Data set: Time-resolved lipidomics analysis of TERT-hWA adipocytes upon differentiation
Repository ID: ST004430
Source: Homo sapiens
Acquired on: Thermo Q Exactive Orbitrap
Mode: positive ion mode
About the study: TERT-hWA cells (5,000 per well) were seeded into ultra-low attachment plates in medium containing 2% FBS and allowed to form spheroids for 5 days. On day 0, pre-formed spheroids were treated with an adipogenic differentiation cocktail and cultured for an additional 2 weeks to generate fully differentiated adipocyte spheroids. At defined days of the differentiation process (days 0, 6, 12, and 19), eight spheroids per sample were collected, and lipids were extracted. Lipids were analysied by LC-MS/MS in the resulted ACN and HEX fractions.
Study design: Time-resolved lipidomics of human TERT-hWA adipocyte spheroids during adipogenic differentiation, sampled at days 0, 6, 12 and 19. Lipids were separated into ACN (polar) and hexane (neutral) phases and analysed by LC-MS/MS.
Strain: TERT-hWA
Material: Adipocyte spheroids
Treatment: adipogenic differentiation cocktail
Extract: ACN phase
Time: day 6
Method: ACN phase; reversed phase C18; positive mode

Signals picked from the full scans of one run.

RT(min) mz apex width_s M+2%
7.73 439.872 2.7e4 21 -
7.73 283.176 2.7e4 32 -
7.73 803.544 2.6e4 27 -
7.73 845.801 2.5e4 16 -
7.77 750.794 6.4e4 313 -
7.77 307.190 4.3e4 40 -
7.77 393.288 4.0e4 75 -
7.77 495.834 3.7e4 131 -
7.77 272.945 3.0e4 59 -
7.77 319.224 2.9e4 40 -
7.77 309.131 2.8e4 29 -
7.77 311.185 2.8e4 27 -
7.81 694.833 5.5e4 316 -
7.81 776.807 4.7e4 324 -
7.81 369.189 3.8e4 227 -
7.81 280.212 3.3e4 93 -
7.81 284.222 2.7e4 59 -
7.86 572.847 9.7e4 377 -
7.86 728.523 7.6e4 45 -
7.86 463.319 7.6e4 51 -
7.86 468.891 3.3e4 163 -
7.86 476.906 2.9e4 115 -
7.86 327.382 2.9e4 53 -
7.86 631.809 2.9e4 32 -
7.86 536.879 2.8e4 32 -
7.86 688.764 2.6e4 24 -
7.90 964.786 3.8e4 91 -
7.90 719.855 3.6e4 201 -
7.90 582.863 2.6e4 35 -
7.95 852.561 7.7e4 13 -
7.99 448.436 4.9e4 29 -
7.99 288.956 3.2e4 126 -
7.99 252.181 2.9e4 59 -
7.99 672.526 2.6e4 16 -
8.04 269.075 5.2e4 554 -
8.04 907.532 4.6e4 11 -
8.04 716.524 3.4e4 38 -
8.04 717.555 3.3e4 16 -
8.04 834.766 3.2e4 59 -
8.08 281.136 2.5e4 27 -
8.13 684.804 5.4e4 310 -
8.17 265.143 2.9e4 24 -
8.17 317.136 2.7e4 24 -
8.22 537.356 7.9e4 21 -
8.22 626.845 7.2e4 314 -
8.22 393.339 5.7e4 24 -
8.26 734.498 1.3e5 19 -
8.26 804.554 1.3e5 27 -
8.26 253.216 3.9e4 64 -
8.26 316.176 3.0e4 22 -
8.26 281.165 2.7e4 40 -
8.26 820.778 2.5e4 27 -
8.31 616.816 6.6e4 351 -
8.31 777.813 3.3e4 59 -
8.35 462.147 4.8e4 104 -
8.35 709.826 4.2e4 212 -
8.35 886.769 3.6e4 88 -
8.35 352.103 3.1e4 77 -
8.35 262.253 2.7e4 38 -
8.40 497.361 5.8e4 35 -
8.40 475.379 5.1e4 40 -
8.40 371.101 3.8e4 19 -
8.40 259.205 3.2e4 69 -
8.44 546.489 3.5e4 16 -
8.44 364.306 2.9e4 21 -
8.48 830.576 9.3e4 13 -
8.48 568.471 3.5e4 16 -
8.48 367.173 2.7e4 27 -
8.53 576.466 1.3e5 13 -
8.53 309.168 2.9e4 53 -
8.57 724.507 1.1e5 16 -
8.57 820.508 9.4e4 27 -
8.57 569.385 7.0e4 16 -
8.57 696.476 5.4e4 13 -
8.57 730.607 5.2e4 16 -
8.57 499.905 5.1e4 311 -
8.57 582.863 2.9e4 19 -
8.57 787.842 2.7e4 35 -
8.62 679.450 4.9e4 16 -
8.62 803.542 4.8e4 88 -
8.62 480.158 3.2e4 32 -
8.62 381.341 3.1e4 19 -
8.66 404.410 4.3e4 27 -
8.66 404.265 3.8e4 203 -
8.66 723.542 3.6e4 16 -
8.71 874.557 9.7e4 21 -
8.71 802.536 5.1e4 45 -
8.71 794.492 3.6e4 13 -
8.75 787.619 1.2e5 13 -
8.75 922.500 1.1e5 11 -
8.75 738.507 9.2e4 11 -
8.75 990.488 7.6e4 11 -
8.75 777.539 6.6e4 13 -
8.75 763.537 5.5e4 11 -
8.75 350.218 5.1e4 393 -
8.75 821.510 4.5e4 21 -
8.75 276.217 4.0e4 340 -
8.75 294.192 3.8e4 29 -
8.75 283.175 3.7e4 21 -
8.75 276.181 3.7e4 152 -
8.75 294.264 3.6e4 117 -
8.75 392.265 3.5e4 24 -
8.75 366.264 3.4e4 21 -
8.79 844.484 6.1e4 11 -
8.79 414.313 3.5e4 64 -
8.79 332.243 3.4e4 40 -
8.79 340.212 3.3e4 48 -
8.79 344.207 3.2e4 29 -
8.79 385.873 3.1e4 32 -
8.79 343.173 3.0e4 77 -
8.84 904.592 6.3e4 11 -
8.84 662.476 4.3e4 13 -
8.84 393.288 3.6e4 53 -
8.84 411.173 3.3e4 101 -
8.84 271.153 3.1e4 35 -
8.84 272.945 2.7e4 19 -
8.88 299.258 4.1e4 149 -
8.93 481.473 6.9e4 19 -
8.93 778.537 6.1e4 53 -
8.93 792.577 5.7e4 11 -
8.93 327.178 3.7e4 211 -
8.93 309.131 2.9e4 59 -
8.93 297.169 2.6e4 24 -
8.97 332.916 4.2e4 284 -
8.97 828.552 3.2e4 13 -
8.97 381.341 2.7e4 37 -
9.02 470.812 3.5e4 93 -
9.02 326.269 3.4e4 40 -
9.02 476.906 3.3e4 19 -
9.06 880.592 6.6e4 11 -
9.06 793.541 6.1e4 11 -
9.06 484.801 3.4e4 27 -
9.06 489.877 2.9e4 48 -
9.06 844.794 2.8e4 27 -
9.10 682.807 8.0e4 356 -
9.10 499.289 5.1e4 13 -
9.10 762.820 4.3e4 53 -
9.10 719.855 3.9e4 51 -
9.10 375.067 3.7e4 203 -
9.10 538.800 3.2e4 51 -
9.10 281.165 3.1e4 35 -
9.10 374.254 2.7e4 21 -
9.15 267.121 6.0e4 327 -
9.15 641.838 5.5e4 324 -
9.15 567.892 4.2e4 224 -
9.15 427.847 3.5e4 21 -
9.19 764.521 4.8e4 16 -
9.19 582.863 3.7e4 45 -
9.19 714.508 3.2e4 24 -
9.24 909.547 1.5e5 13 -
9.24 692.523 1.3e5 27 -
9.24 627.536 9.5e4 13 -
9.24 887.565 8.8e4 11 -
9.24 738.508 8.6e4 13 -
9.24 931.529 8.4e4 11 -
9.24 768.555 5.0e4 24 -
9.24 740.523 4.2e4 27 -
9.24 604.791 3.2e4 21 -
9.24 259.205 3.1e4 35 -
9.24 259.152 2.9e4 45 -
9.28 348.826 3.1e4 48 -
9.33 794.570 5.2e4 29 -
9.33 337.235 4.2e4 251 -
9.33 283.116 3.3e4 43 -
9.33 504.499 3.3e4 11 -
9.33 324.275 3.1e4 24 -
9.33 381.189 3.0e4 43 -
9.33 295.943 2.6e4 13 -
9.37 719.571 1.3e5 21 -
9.37 828.810 8.9e4 313 -
9.37 468.890 3.8e4 56 -
9.37 421.889 3.2e4 48 -
9.37 672.778 3.0e4 27 -
9.37 385.873 2.9e4 24 -
9.42 788.544 8.2e4 37 -
9.42 285.131 5.0e4 303 -
9.42 777.813 3.4e4 43 -
9.42 322.295 3.1e4 24 -
9.42 479.395 2.8e4 29 -
9.46 572.489 9.8e4 16 -
9.46 763.200 5.9e4 11 -
9.46 664.528 4.3e4 27 -
9.46 375.067 3.7e4 29 -
9.50 592.458 1.5e5 11 -
9.50 757.445 1.4e5 11 -
9.50 297.185 7.9e4 11 -
9.50 735.463 7.7e4 11 -
9.50 565.388 6.8e4 16 -
9.50 573.850 6.5e4 335 -
9.50 666.604 5.8e4 21 -
9.50 964.786 4.2e4 51 -
9.50 400.233 3.5e4 21 -
9.50 332.999 2.9e4 24 -
9.55 728.266 6.8e4 11 -
9.55 906.827 4.8e4 251 -
9.55 886.769 3.6e4 45 -
9.55 476.906 3.3e4 29 -
9.59 640.588 5.7e4 21 -
9.59 709.826 4.4e4 53 -
9.64 896.798 5.7e4 322 -
9.64 818.782 4.8e4 316 -
9.64 766.779 4.2e4 53 -
9.64 400.903 4.1e4 56 -
9.64 295.152 4.1e4 251 -
9.64 265.143 3.1e4 27 -
9.64 317.136 3.0e4 53 -
9.68 764.559 9.5e4 21 -
9.68 770.568 8.3e4 49 -
9.68 360.851 3.7e4 56 -
9.68 325.200 3.2e4 35 -
9.73 346.032 3.8e4 19 -
9.73 295.115 3.2e4 72 -
9.81 748.527 1.3e5 16 -
9.81 896.603 9.3e4 24 -
9.81 781.644 4.1e4 13 -
9.81 283.226 4.1e4 264 -
9.81 271.153 3.2e4 65 -
9.81 628.193 3.1e4 37 -
9.86 793.546 1.0e5 19 -
9.86 744.494 6.7e4 11 -
9.86 964.590 6.2e4 16 -
9.86 1032.578 5.0e4 14 -
9.86 792.589 4.6e4 22 -
9.86 322.295 3.6e4 16 -
9.86 309.168 3.4e4 48 -
9.91 770.510 1.2e5 22 -
9.91 732.608 1.1e5 27 -
9.91 758.083 9.8e4 19 -
9.91 890.510 9.5e4 22 -
9.91 796.507 8.5e4 16 -
9.91 755.038 7.8e4 14 -
9.91 872.537 7.2e4 14 -
9.91 768.044 5.9e4 11 -
9.91 757.585 5.8e4 14 -
9.91 776.606 5.6e4 11 -
9.91 310.223 4.3e4 195 -
9.91 703.511 4.2e4 11 -
9.91 360.238 4.0e4 402 -
9.91 898.553 3.9e4 11 -
9.91 271.190 3.4e4 35 -
9.95 812.493 6.4e4 16 -
9.95 316.212 5.6e4 1112 -
9.95 818.588 5.5e4 16 -
9.95 517.426 5.4e4 30 -
9.95 958.498 5.4e4 16 -
9.95 300.181 4.8e4 278 -
9.95 758.514 4.6e4 16 -
9.95 283.175 3.1e4 43 -
10.00 738.504 7.7e4 14 -
10.00 729.591 6.1e4 22 -
10.00 278.131 3.6e4 25 -
10.00 330.300 3.5e4 30 -
10.04 792.553 8.7e4 19 -
10.04 788.517 5.6e4 11 -
10.04 539.407 4.3e4 35 -
10.04 541.451 3.7e4 259 -
10.09 359.241 6.9e4 62 -
10.09 319.224 4.2e4 89 -
10.09 257.137 3.5e4 131 -
10.13 299.147 5.6e4 284 -
10.13 787.595 5.3e4 19 -
10.13 293.196 4.9e4 396 -
10.13 420.260 4.5e4 303 -
10.13 276.181 4.4e4 19 -
10.13 336.202 4.2e4 118 -
10.13 327.178 4.2e4 16 -
10.18 404.264 4.2e4 46 -
10.18 514.876 3.9e4 27 -
10.18 479.394 3.6e4 22 -
10.18 295.115 3.4e4 27 -
10.22 750.794 4.7e4 22 -
10.22 390.249 4.2e4 388 -
10.22 906.826 4.0e4 16 -
10.22 352.248 3.8e4 233 -
10.22 752.790 3.2e4 11 -
10.27 369.189 4.4e4 24 -
10.27 258.170 4.3e4 257 -
10.27 332.916 4.0e4 16 -
10.32 313.162 5.8e4 297 -
10.32 327.142 5.7e4 300 -
10.32 391.108 5.6e4 182 -
10.32 271.033 4.9e4 14 -
10.32 576.500 4.9e4 11 -
10.36 290.196 8.0e4 1762 -
10.36 684.803 4.2e4 22 -
10.36 377.326 3.8e4 33 -
10.36 283.190 3.5e4 13 -
10.36 302.233 3.3e4 16 -
10.40 553.422 6.6e4 38 -
10.40 320.243 4.0e4 129 -
10.45 778.072 8.2e4 14 -
10.45 348.990 5.3e4 252 -
10.45 322.295 3.7e4 22 -
10.50 706.590 1.4e5 19 -
10.50 765.566 1.1e5 16 -
10.50 794.569 1.0e5 19 -
10.50 753.482 9.9e4 22 -
10.50 739.228 8.4e4 19 -
10.50 912.068 7.1e4 14 -
10.50 313.236 5.4e4 236 -
10.50 271.227 4.1e4 63 -
10.50 299.258 3.9e4 78 -
10.50 385.184 3.8e4 209 -
10.54 810.088 1.5e5 16 -
10.54 895.548 1.3e5 22 -
10.54 969.530 1.2e5 22 -
10.54 901.542 1.2e5 27 36
10.54 753.379 1.2e5 16 -
10.54 1115.532 1.1e5 22 -
10.54 859.562 1.1e5 16 -
10.54 873.568 1.1e5 25 -
10.54 490.426 1.1e5 14 -
10.54 877.576 9.8e4 16 -
10.54 844.080 9.0e4 14 -
10.54 734.217 8.1e4 27 -
10.54 874.555 8.0e4 14 -
10.54 1037.518 7.6e4 19 -
10.54 700.221 6.9e4 16 -
10.54 917.525 6.2e4 14 -
10.54 839.071 5.8e4 11 -
10.54 1105.505 5.6e4 19 -
10.54 286.274 4.9e4 383 -
10.54 562.541 4.8e4 14 -
10.54 339.142 4.6e4 246 -
10.54 406.244 4.5e4 27 -
10.54 278.269 4.5e4 292 -
10.54 327.381 4.2e4 33 -
10.54 384.347 3.9e4 41 -
10.59 742.537 1.5e5 41 -
10.59 492.442 1.2e5 14 -
10.59 753.745 1.0e5 22 -
10.59 764.101 1.0e5 14 -
10.59 835.215 9.5e4 11 -
10.59 531.441 8.8e4 27 -
10.59 796.587 7.0e4 38 -
10.59 1183.519 5.7e4 16 -
10.59 891.511 4.6e4 22 -
10.59 448.350 4.1e4 30 -
10.63 690.542 9.5e4 27 -
10.63 253.216 4.7e4 119 -
10.68 710.560 1.1e5 11 -
10.68 330.264 4.7e4 16 -
10.72 774.254 1.3e5 11 -
10.72 700.528 1.2e5 27 -
10.72 772.527 1.1e5 16 -
10.72 768.490 8.4e4 11 -
10.72 318.228 5.8e4 1003 -
10.72 258.206 4.9e4 55 -
10.72 546.343 4.6e4 30 -
10.77 812.541 1.1e5 22 -
10.77 393.288 7.7e4 44 -
10.82 674.512 1.4e5 16 -
10.82 745.493 1.3e5 13 -
10.86 663.408 1.3e5 11 -
10.86 796.526 1.2e5 11 -
10.86 777.567 1.2e5 16 -
10.86 824.522 1.0e5 11 -
10.86 742.574 9.2e4 49 -
10.86 572.488 5.4e4 11 -
10.90 585.449 1.1e5 19 -
10.90 608.525 9.5e4 24 -
10.90 580.494 9.4e4 19 -
10.90 489.394 5.9e4 11 -
10.90 270.316 5.9e4 22 -
10.90 745.593 4.2e4 35 -
10.90 326.269 4.0e4 19 -
10.95 834.600 1.2e5 24 -
10.95 798.600 7.7e4 54 -
10.95 668.619 5.8e4 24 -
10.95 627.217 4.2e4 56 -
11.00 301.901 5.8e4 32 -
11.00 692.558 5.6e4 24 -
11.00 762.820 4.9e4 30 -
11.00 541.451 4.1e4 27 -
11.13 309.284 3.7e4 35 -
11.22 786.678 5.9e4 13 -
11.22 431.238 3.7e4 29 -
11.27 876.571 1.3e5 27 -
11.27 518.516 6.8e4 16 -
11.27 576.557 5.5e4 13 -
11.27 343.173 3.9e4 46 -
11.27 328.248 3.5e4 16 -
11.31 760.658 1.2e5 27 -
11.31 766.537 1.1e5 16 -
11.31 560.472 1.0e5 16 -
11.31 760.643 5.9e4 19 -
11.31 772.527 5.2e4 13 -
11.31 730.575 4.5e4 40 -
11.36 918.544 6.7e4 24 -
11.36 300.254 4.2e4 32 -
11.36 283.191 4.0e4 51 -
11.36 688.523 3.6e4 37 -
11.40 760.529 1.0e5 29 -
11.40 798.540 5.9e4 16 -
11.40 832.584 5.3e4 27 -
11.40 840.526 4.5e4 19 -
11.40 360.238 4.3e4 38 -
11.40 316.249 4.2e4 19 -
11.40 330.264 3.5e4 16 -
11.44 740.522 1.3e5 19 -
